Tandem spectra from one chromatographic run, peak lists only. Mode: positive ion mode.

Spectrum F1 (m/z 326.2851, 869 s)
111.1391:19 141.1443:13 154.0733:33 180.1333:20 202.1180:11 263.1893:22 263.9470:11 267.2115:21 270.1602:47 273.0912:17 280.2491:29 281.2938:12 284.2642:41 291.2078:28 298.2149:16 307.0989:11 309.2825:100 318.1373:22

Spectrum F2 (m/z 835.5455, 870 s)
120.9664:9 168.0274:21 266.0045:100 272.2980:3 570.5488:28 592.5281:5

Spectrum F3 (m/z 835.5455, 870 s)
265.9399:100 546.2260:3 570.5466:56 592.5551:6 593.3743:2 690.5866:20 737.5739:12

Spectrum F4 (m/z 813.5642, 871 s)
309.2404:20 570.5894:83 571.6886:13 575.5992:13 626.4161:19 628.5839:37 632.4625:16 645.4893:37 658.0062:14 672.5203:24 684.3823:15 701.0729:36 701.6755:82 712.4794:14 715.5919:18 740.4648:14 754.3643:19 796.3221:100

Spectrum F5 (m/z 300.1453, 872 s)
219.9039:1 300.1459:100

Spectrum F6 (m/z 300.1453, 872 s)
95.0337:6 106.0638:4 159.0491:8 168.0523:4 196.0759:3 211.1685:8 215.2475:5 223.1465:3 226.7875:4 254.2829:16 256.1549:5 265.2355:13 268.2834:9 283.2097:100

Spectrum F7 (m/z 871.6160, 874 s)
269.1432:12 301.9290:66 505.4545:13 507.3417:10 559.1996:9 569.6720:13 570.6223:61 571.5808:51 611.4642:100 668.4702:10 686.5640:10 704.1639:11 726.3955:16 813.5151:8 815.2124:12 839.4028:38 852.1218:9 853.8499:19

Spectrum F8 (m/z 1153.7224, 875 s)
265.0933:52 504.3991:23 649.7255:63 682.5919:30 687.3114:30 799.3637:21 836.7070:25 844.7745:19 846.1385:62 859.6003:46 912.8032:6 966.9194:19 992.6033:23 1017.5111:15 1093.8771:53 1144.9714:8 1150.0013:100

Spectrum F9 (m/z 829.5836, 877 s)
265.9738:82 283.0569:32 442.3012:25 499.1857:17 569.4127:93 570.6765:42 581.4340:25 644.7571:24 645.5512:91 693.5297:25 694.4998:25 743.3251:21 746.6565:17 757.1280:38 793.5469:22 811.7148:100 812.4992:24 819.4603:32

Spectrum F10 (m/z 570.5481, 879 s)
121.0831:4 123.0978:7 135.0449:10 137.1332:4 149.0125:7 151.1036:6 158.1728:3 163.1200:4 207.2291:4 225.1357:51 254.2523:20 271.2659:6 272.2426:100 328.3127:13 371.1516:6 496.5201:15 514.4797:4 553.5107:3

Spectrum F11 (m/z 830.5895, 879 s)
207.9608:25 311.3639:28 550.4277:22 571.7634:34 646.5486:98 647.7236:25 694.8688:50 695.5370:24 708.8461:53 731.7827:29 733.8447:23 744.1476:22 771.5581:25 772.5516:43 813.9859:100 815.2404:83 817.1083:28 826.6595:45

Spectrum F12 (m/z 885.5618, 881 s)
118.0713:60 128.1197:66 138.9661:55 166.0930:100 232.1687:62 278.7343:62 341.7961:69 377.6793:59 391.7475:64 401.3303:63 404.3561:73 468.3680:65 516.6501:62 587.4988:69 683.6857:68 693.9531:78 794.2093:70

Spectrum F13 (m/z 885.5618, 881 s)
337.2518:10 427.4443:8 483.1736:6 503.1906:32 521.3491:12 625.6209:23 700.6182:100 719.4654:12 722.8296:11 723.5532:6 749.4520:7 826.1575:10 833.6129:6 841.7190:10 851.1453:6 859.2592:7 865.8896:6 867.2663:14

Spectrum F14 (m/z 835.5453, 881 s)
120.9664:8 168.0271:22 184.0730:3 266.0044:100 272.2969:4 498.8426:2 570.5479:30 592.5316:5

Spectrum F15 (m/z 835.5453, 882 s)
265.8682:100 533.2049:3 546.2488:3 570.5203:54 578.2294:2 592.5950:5 650.4750:4 690.4582:21 734.3917:4 737.5855:19 803.5048:3

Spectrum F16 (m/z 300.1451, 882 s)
112.0850:1 120.1605:1 126.0120:1 201.2123:1 233.8668:1 244.7370:1 268.1320:1 300.1456:100

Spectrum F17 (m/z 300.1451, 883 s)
183.7886:10 197.2069:24 199.1362:8 205.9456:14 207.2331:29 211.2231:14 219.0381:11 236.2414:26 237.2634:11 239.1799:11 240.2178:42 241.1975:25 243.1209:11 255.2772:14 256.1716:11 264.2208:18 282.1914:68 283.2079:100

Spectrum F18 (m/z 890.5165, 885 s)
95.0855:3 120.9662:12 131.0856:3 168.0271:26 266.0043:100 341.3050:8 625.5201:10 647.5032:11

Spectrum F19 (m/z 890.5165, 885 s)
265.9194:100 341.3391:4 588.4016:6 606.1410:6 625.5023:58 647.5259:70 745.4816:46 792.6472:17

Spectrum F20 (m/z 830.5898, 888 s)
208.1023:37 255.3003:13 312.1698:15 505.3760:22 623.5991:30 624.5750:17 645.4777:100 646.4945:32 684.5813:19 689.6607:20 743.6086:36 768.2479:22 770.6404:19 771.8449:26 798.4898:17 812.5082:41 813.8745:33 817.8005:24

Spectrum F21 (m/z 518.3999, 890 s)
262.3228:27 269.2503:33 280.1860:30 365.4272:27 398.3541:47 400.8822:36 403.2451:43 419.4051:40 424.1294:26 431.3857:65 435.3655:37 437.1724:31 455.2099:26 460.9992:100 476.3993:70 483.3899:29 490.3352:47 508.7107:38

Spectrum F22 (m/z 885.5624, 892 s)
319.1550:27 503.3213:34 596.3295:11 625.5959:89 626.2460:11 629.4949:23 643.4937:24 699.5975:20 700.5458:100 701.9036:12 720.9391:21 748.8352:9 749.4747:18 770.6555:13 787.7465:13 800.5076:11 827.5450:17 837.8248:11

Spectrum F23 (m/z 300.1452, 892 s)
184.7774:1 235.9539:1 239.9482:1 249.2522:1 295.0359:1 300.1460:100

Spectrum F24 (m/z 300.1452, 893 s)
109.1359:16 123.1550:13 127.9267:23 144.1449:18 167.0846:15 200.2002:14 225.1577:38 236.2104:8 240.2891:17 243.2946:10 246.2248:6 254.3210:41 259.2975:16 264.2727:19 266.2311:10 282.3110:100 283.3151:79 286.2063:9

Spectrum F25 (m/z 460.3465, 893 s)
133.9052:13 208.1248:20 278.1908:19 292.1484:15 294.2163:33 338.2225:14 364.2732:26 389.7626:34 400.9536:23 404.2081:41 418.9321:35 422.1358:21 423.8970:18 428.1969:21 441.1078:26 442.1725:100 443.3017:71 444.2455:14

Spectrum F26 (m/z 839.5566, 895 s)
184.0896:52 292.2317:29 421.3779:25 439.1030:35 538.2426:21 575.4304:29 583.2386:29 627.3312:44 651.5249:28 654.6772:50 669.6379:26 688.4965:45 780.7646:22 796.7186:52 803.7653:54 821.5270:98 830.8803:100 839.5494:42

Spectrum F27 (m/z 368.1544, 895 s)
199.9667:100

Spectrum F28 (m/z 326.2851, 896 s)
115.9980:1 126.1471:1 132.1737:1 133.9972:1 134.0071:1 147.8936:1 179.1824:1 201.8020:1 233.0353:1 252.9430:1 326.2853:100

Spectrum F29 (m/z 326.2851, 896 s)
95.0666:9 165.1685:21 175.0751:32 183.1106:10 233.1124:9 238.2599:25 270.7059:9 281.3391:9 282.1138:11 284.3146:43 290.2500:19 291.2865:16 294.1577:11 298.3005:15 299.3454:23 308.2705:100 309.2122:74 313.1712:15

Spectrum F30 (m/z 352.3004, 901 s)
143.0975:13 149.0836:24 171.0902:30 172.0342:22 218.1622:100 220.1984:68 226.1726:14 237.2540:20 238.1789:25 254.1005:18 260.9952:29 265.2642:23 284.7730:15 292.1761:31 311.1261:30 324.3810:44 334.3524:44 335.1953:62

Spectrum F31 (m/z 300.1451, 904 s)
88.0759:6 104.9147:8 137.0171:7 140.1817:6 181.0263:15 199.0296:6 225.1990:17 240.2957:26 241.1149:15 264.2493:29 268.2812:22 270.1946:10 272.3180:16 277.0071:7 281.2932:23 282.3053:52 283.2654:100 291.2829:14

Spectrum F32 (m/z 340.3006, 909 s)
339.2888:16 339.3485:3 340.2064:6 340.3010:100 340.3546:5 340.3978:1

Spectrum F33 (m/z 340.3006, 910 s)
95.0570:11 116.9989:5 172.1877:7 173.9756:16 198.9834:12 220.2372:6 222.1074:6 228.1608:7 229.1936:11 238.2287:7 247.2129:24 267.2197:7 280.2765:12 281.1553:13 298.3295:10 304.2118:19 321.6874:32 323.3385:100

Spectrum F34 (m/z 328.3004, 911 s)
90.9834:1 119.9501:1 120.9382:1 137.0981:1 184.1351:1 216.7743:1 262.9823:1 277.7895:1 298.9723:1 326.1584:1 328.3007:100

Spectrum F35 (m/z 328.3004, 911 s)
114.0842:10 116.9522:26 199.0519:13 212.1232:16 221.1047:14 251.2360:20 258.2046:11 267.8863:11 269.9737:16 273.3375:16 275.1741:12 283.2574:11 293.2044:22 294.3060:10 296.3303:21 300.2674:17 310.3367:61 311.2445:100

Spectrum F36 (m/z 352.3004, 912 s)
146.1772:11 171.1672:18 173.1618:25 218.2043:49 219.1553:26 220.1266:58 226.1707:13 236.2435:11 242.2809:10 258.2744:19 282.2842:21 293.0833:16 306.3418:14 308.2824:15 309.9622:27 310.9742:24 334.2807:48 335.2271:100

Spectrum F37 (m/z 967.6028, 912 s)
335.4079:20 379.1187:15 400.7536:20 467.1379:18 587.9148:34 615.6893:24 625.7415:17 649.5574:32 650.5808:27 813.7352:100 831.3636:17 851.5895:16 853.5786:52 882.5680:29 905.6545:26 931.4921:55 946.3209:100 953.4316:17

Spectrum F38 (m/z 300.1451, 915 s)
95.1058:4 124.0692:7 126.0176:4 164.1118:3 168.2078:4 193.9944:4 201.0952:6 210.2223:7 215.1049:5 240.1983:9 241.1681:7 247.1062:4 254.3022:17 265.1504:11 268.3326:10 282.2758:29 283.1781:100 284.2219:6

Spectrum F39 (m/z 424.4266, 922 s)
105.0324:9 131.1199:6 158.9819:4 167.0845:2 209.0499:4 214.1432:2 225.0814:36 239.2393:4 300.2730:2 301.2218:100 328.3510:2 329.2203:6 366.2564:2 393.3053:2 406.3337:13 407.2888:25

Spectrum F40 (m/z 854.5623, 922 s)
184.0299:100 185.0528:27 186.0482:10 266.0662:4 286.9902:12 525.4014:8 570.3329:2 589.6489:5 603.6530:2 616.6753:2 651.4031:2 709.6064:5 740.6816:3 767.5769:4 769.7108:3 796.6053:4 836.7247:8

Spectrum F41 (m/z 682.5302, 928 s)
184.0740:100 184.0944:2 185.0776:26 186.0784:13

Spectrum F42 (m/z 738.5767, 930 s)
113.8565:3 155.1007:3 175.9029:3 184.0740:100 185.0780:23 186.0795:9 237.0593:3 261.2770:3 290.1683:3 326.7745:3 363.8255:3 473.5114:4 497.3977:4 581.5903:3 659.4009:6 682.7511:3 701.8773:4

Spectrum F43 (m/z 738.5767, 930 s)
184.0474:100 185.0285:29 186.1515:7 421.3085:6 424.3774:44 427.4113:6 480.3103:21 553.3774:8 597.7012:14 635.4951:16 647.4666:10 651.3130:6 658.5410:11 659.5469:23 678.3010:6 679.3514:7 704.5959:10 709.4363:6

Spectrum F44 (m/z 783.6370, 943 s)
282.2218:100 283.3438:4 301.3583:2 346.3793:6 484.4029:5 501.4026:6 502.2669:71 698.1137:4 707.5733:33 724.7731:6 725.4871:12 739.6266:3 742.9350:5 765.5691:61 766.6937:2 769.3882:5 774.8616:5

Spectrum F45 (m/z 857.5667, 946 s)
227.2766:4 282.9407:100 337.1661:2 547.3716:3 575.5361:50 597.4645:90 600.5735:3 615.5375:6 650.5676:2 711.5293:3 825.5812:2 839.5744:4 846.0061:6

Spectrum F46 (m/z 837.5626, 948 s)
311.0946:9 325.1661:5 339.2747:15 481.1250:5 533.1866:9 557.2893:13 595.8456:7 607.6960:7 650.3969:7 652.5660:100 708.7987:16 732.5122:13 739.7141:12 741.2053:5 750.2598:6 806.6300:9 819.5571:8 837.5618:27

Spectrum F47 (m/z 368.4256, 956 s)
199.9664:1 368.4259:100

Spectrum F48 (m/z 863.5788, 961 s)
339.3103:64 495.3732:39 507.2361:100 523.9601:35 601.4087:25 610.8981:34 628.4911:37 630.4060:27 650.4290:79 678.8659:54 720.7383:29 748.5433:67 757.7214:30 765.3390:26 773.5942:46 776.3801:30 845.6317:99 850.4492:26

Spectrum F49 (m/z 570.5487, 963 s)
121.0436:6 123.0556:6 125.1250:2 135.0495:10 137.0781:4 149.0664:7 151.1170:4 153.1079:3 158.1454:3 163.1111:3 172.1886:3 207.1813:5 225.1703:51 254.2772:23 272.2788:100 328.3167:15 496.5620:13 514.6024:3

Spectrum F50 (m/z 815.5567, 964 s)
184.0107:31 457.9261:33 547.4193:37 562.2653:28 573.4550:41 595.3636:24 601.5090:21 644.5453:42 674.9501:28 685.6982:24 695.4525:31 712.4323:25 745.3820:31 756.4105:47 761.6889:27 794.2792:43 797.7974:100 798.6062:35

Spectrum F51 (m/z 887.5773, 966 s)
487.2808:3 569.2853:2 570.4829:100 571.3766:4 598.4157:6 608.5413:3 626.6740:5 627.5762:2 644.5224:4 645.3018:5 702.6523:24 856.1573:12 869.6967:5 870.6861:8

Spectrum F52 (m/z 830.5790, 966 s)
183.9441:71 375.1587:4 541.3936:6 549.7518:6 569.5420:6 570.6702:100 588.4753:17 599.6636:4 600.6915:28 635.7228:6 662.3434:4 663.5925:5 713.7853:9 753.7994:4 794.8259:7 812.8371:13 825.8706:17 830.5836:4

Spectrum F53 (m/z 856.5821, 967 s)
183.9787:100 185.0346:18 186.0587:9 257.9961:20 285.0548:4 466.2873:2 570.3368:4 599.4307:33 600.5561:2 671.5273:6 678.6839:3 695.3689:2 698.4092:3 754.6287:3 755.5126:9 837.7762:3 839.3549:4 847.1115:5

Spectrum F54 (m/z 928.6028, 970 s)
302.0402:100 341.3384:8 361.1578:7 568.4939:5 583.5319:10 626.9756:17 627.6497:98 628.6018:54 644.3549:5 739.0085:5 747.3634:6 759.7870:4 783.2590:13 783.8791:6 806.4080:5 893.8521:5 896.3455:13 910.9366:23

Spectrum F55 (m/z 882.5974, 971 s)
258.0555:46 269.1757:2 295.1920:3 339.2228:4 573.0804:4 609.9355:5 622.6306:2 623.7869:3 625.5277:100 626.3491:11 640.5438:4 723.7072:3 728.4648:4 781.4594:36 824.4726:11 850.7108:2 855.3281:4 864.4177:3

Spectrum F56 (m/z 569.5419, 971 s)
123.0586:5 125.0752:4 135.1180:21 143.1868:3 149.0968:12 157.2067:4 165.1133:4 168.1873:6 173.0808:3 207.1649:7 225.1175:81 237.2985:4 254.2403:8 271.2428:100 272.2803:25 495.3648:11 513.6246:6 552.5782:3

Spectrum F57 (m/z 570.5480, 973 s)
121.0922:6 123.1577:6 135.0666:8 137.0807:7 149.0766:5 151.1734:5 158.1406:5 163.0990:3 207.2130:4 225.1545:58 226.1939:19 254.2642:20 255.3146:9 272.2893:100 273.2850:50 328.3151:14 329.3484:7 496.5775:10

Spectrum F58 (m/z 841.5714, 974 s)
183.9114:37 214.9866:12 426.3458:55 480.3538:14 536.3398:31 559.5196:25 570.6453:49 625.5543:24 656.6464:12 657.4413:40 712.8610:28 720.8901:27 763.7580:37 764.7468:22 765.6342:29 770.5319:15 803.7766:21 823.6003:100

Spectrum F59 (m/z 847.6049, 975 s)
115.0116:5 120.9668:14 184.0748:11 222.0145:100 223.0182:13 293.0833:5 293.1434:5 323.7971:5 330.9305:6 343.0294:6 396.8552:6 411.0707:6 457.1608:7 592.7176:5 648.5001:21 746.3395:6 833.9962:6 841.2947:5

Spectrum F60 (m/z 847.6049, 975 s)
184.0852:8 221.9852:65 223.0795:5 509.1926:5 578.3185:6 626.6306:25 648.5900:100 675.0696:7 690.6018:4 705.6719:7 735.7052:9 745.7092:9 746.5091:66 788.6195:15 789.5735:27 811.9742:4 815.6240:7 829.8894:10

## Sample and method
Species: Homo sapiens
MS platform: LTQ Orbitrap Velos
Study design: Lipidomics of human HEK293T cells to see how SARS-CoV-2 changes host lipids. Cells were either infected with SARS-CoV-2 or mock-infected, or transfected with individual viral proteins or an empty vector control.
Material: cells
Strain: HEK293T-ACE2
Treatment: SARS-CoV-2 infection (USA-WA1/2020)
Dataset: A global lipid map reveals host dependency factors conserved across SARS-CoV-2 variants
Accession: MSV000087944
